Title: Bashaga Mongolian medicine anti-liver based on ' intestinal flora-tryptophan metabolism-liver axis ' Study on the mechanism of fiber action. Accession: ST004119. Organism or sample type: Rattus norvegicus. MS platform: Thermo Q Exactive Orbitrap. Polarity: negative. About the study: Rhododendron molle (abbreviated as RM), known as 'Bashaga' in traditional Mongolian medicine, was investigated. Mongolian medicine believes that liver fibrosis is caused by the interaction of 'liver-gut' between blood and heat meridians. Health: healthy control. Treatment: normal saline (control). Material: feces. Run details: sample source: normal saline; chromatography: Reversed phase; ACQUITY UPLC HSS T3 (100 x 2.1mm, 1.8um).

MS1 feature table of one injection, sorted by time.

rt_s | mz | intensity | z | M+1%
550 | 135.9010 | 3.1e4 | - | -
550 | 197.9017 | 3.0e4 | - | -
550 | 187.8728 | 2.9e4 | - | -
553 | 375.2906 | 4.4e5 | - | -
553 | 460.0824 | 4.3e5 | - | -
553 | 426.1719 | 3.9e5 | - | -
553 | 443.1740 | 3.6e5 | - | -
553 | 416.1430 | 2.4e5 | - | -
553 | 467.3152 | 1.6e5 | 1 | 38
553 | 482.1467 | 8.8e4 | - | -
553 | 513.3206 | 8.6e4 | - | -
553 | 148.9178 | 8.3e4 | - | -
553 | 627.4836 | 6.3e4 | - | -
553 | 701.3756 | 5.6e4 | - | -
553 | 481.2581 | 5.5e4 | - | -
553 | 182.8959 | 5.2e4 | - | -
553 | 179.8411 | 4.1e4 | - | -
553 | 540.8213 | 3.9e4 | - | -
553 | 622.4405 | 3.7e4 | - | -
553 | 115.9237 | 3.2e4 | - | -
553 | 214.8922 | 2.7e4 | - | -
553 | 163.0027 | 2.5e4 | - | -
553 | 226.8298 | 2.2e4 | - | -
555 | 473.3637 | 1.1e5 | 1 | 28
555 | 556.2029 | 6.8e4 | - | -
555 | 443.3492 | 5.2e4 | - | -
555 | 147.9392 | 2.8e4 | - | -
557 | 494.3337 | 1.5e5 | - | -
557 | 152.8856 | 7.5e4 | - | -
557 | 539.1719 | 7.5e4 | - | -
557 | 437.3276 | 7.4e4 | - | -
557 | 116.9230 | 4.9e4 | - | -
557 | 342.1142 | 4.7e4 | - | -
557 | 443.3170 | 4.7e4 | - | -
557 | 157.9303 | 4.3e4 | - | -
557 | 573.4160 | 4.2e4 | - | -
557 | 157.9698 | 3.4e4 | - | -
557 | 313.1116 | 3.4e4 | - | -
557 | 154.0361 | 3.3e4 | - | -
557 | 123.0076 | 1.5e4 | - | -
